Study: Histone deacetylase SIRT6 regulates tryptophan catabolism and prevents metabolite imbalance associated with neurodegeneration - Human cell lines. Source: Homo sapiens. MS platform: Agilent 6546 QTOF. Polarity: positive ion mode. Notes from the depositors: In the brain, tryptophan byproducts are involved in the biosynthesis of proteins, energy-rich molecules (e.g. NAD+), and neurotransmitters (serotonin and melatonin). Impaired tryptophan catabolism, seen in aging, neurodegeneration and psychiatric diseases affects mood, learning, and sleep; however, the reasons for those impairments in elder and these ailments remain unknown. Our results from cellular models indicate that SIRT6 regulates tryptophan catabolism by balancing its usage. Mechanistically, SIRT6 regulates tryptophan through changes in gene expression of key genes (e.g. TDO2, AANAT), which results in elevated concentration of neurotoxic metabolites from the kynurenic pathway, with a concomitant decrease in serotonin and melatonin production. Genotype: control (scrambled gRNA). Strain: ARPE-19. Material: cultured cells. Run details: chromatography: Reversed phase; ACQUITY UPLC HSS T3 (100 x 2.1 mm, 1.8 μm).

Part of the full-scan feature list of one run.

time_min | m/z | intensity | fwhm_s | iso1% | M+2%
6.72 | 404.571 | 2.6e4 | 5 | - | -
6.72 | 824.114 | 2.5e4 | 5 | - | -
6.72 | 680.251 | 2.3e4 | 6 | - | -
6.72 | 850.313 | 2.3e4 | 6 | 108 | -
6.72 | 673.538 | 2.2e4 | 5 | - | -
6.72 | 150.058 | 2.0e4 | 6 | - | -
6.74 | 279.686 | 1.6e5 | 5 | 42 | -
6.74 | 708.367 | 1.5e5 | 5 | - | -
6.74 | 708.510 | 1.5e5 | 5 | - | -
6.74 | 826.260 | 1.4e5 | 5 | 50 | -
6.74 | 708.653 | 1.1e5 | 5 | - | -
6.74 | 708.224 | 1.1e5 | 6 | - | -
6.74 | 826.093 | 1.0e5 | 6 | 127 | -
6.74 | 826.594 | 1.0e5 | 5 | - | -
6.74 | 703.933 | 8.9e4 | 6 | - | -
6.74 | 353.116 | 8.3e4 | 6 | - | -
6.74 | 704.075 | 8.0e4 | 6 | - | -
6.74 | 708.796 | 7.7e4 | 5 | - | -
6.74 | 821.086 | 6.8e4 | 5 | 75 | -
6.74 | 703.789 | 6.5e4 | 6 | - | -
6.74 | 704.219 | 6.3e4 | 5 | - | -
6.74 | 820.919 | 5.6e4 | 5 | 108 | -
6.74 | 705.329 | 5.2e4 | 5 | - | -
6.74 | 620.073 | 5.1e4 | 5 | - | -
6.74 | 991.310 | 4.7e4 | 6 | - | -
6.74 | 708.080 | 4.6e4 | 6 | - | -
6.74 | 619.947 | 4.5e4 | 5 | - | -
6.74 | 704.361 | 4.4e4 | 6 | - | -
6.74 | 825.924 | 4.3e4 | 13 | 75 | -
6.74 | 991.511 | 3.9e4 | 6 | - | -
6.74 | 616.192 | 3.6e4 | 5 | - | -
6.74 | 616.067 | 3.6e4 | 5 | - | -
6.74 | 991.711 | 3.3e4 | 5 | - | -
6.74 | 619.821 | 3.1e4 | 5 | 82 | -
6.74 | 620.197 | 3.1e4 | 5 | - | -
6.74 | 185.077 | 3.0e4 | 5 | - | -
6.74 | 991.109 | 3.0e4 | 10 | - | -
6.74 | 616.318 | 2.6e4 | 5 | - | -
6.74 | 415.218 | 1.9e4 | 5 | - | -
6.76 | 286.176 | 5.2e4 | 6 | - | -
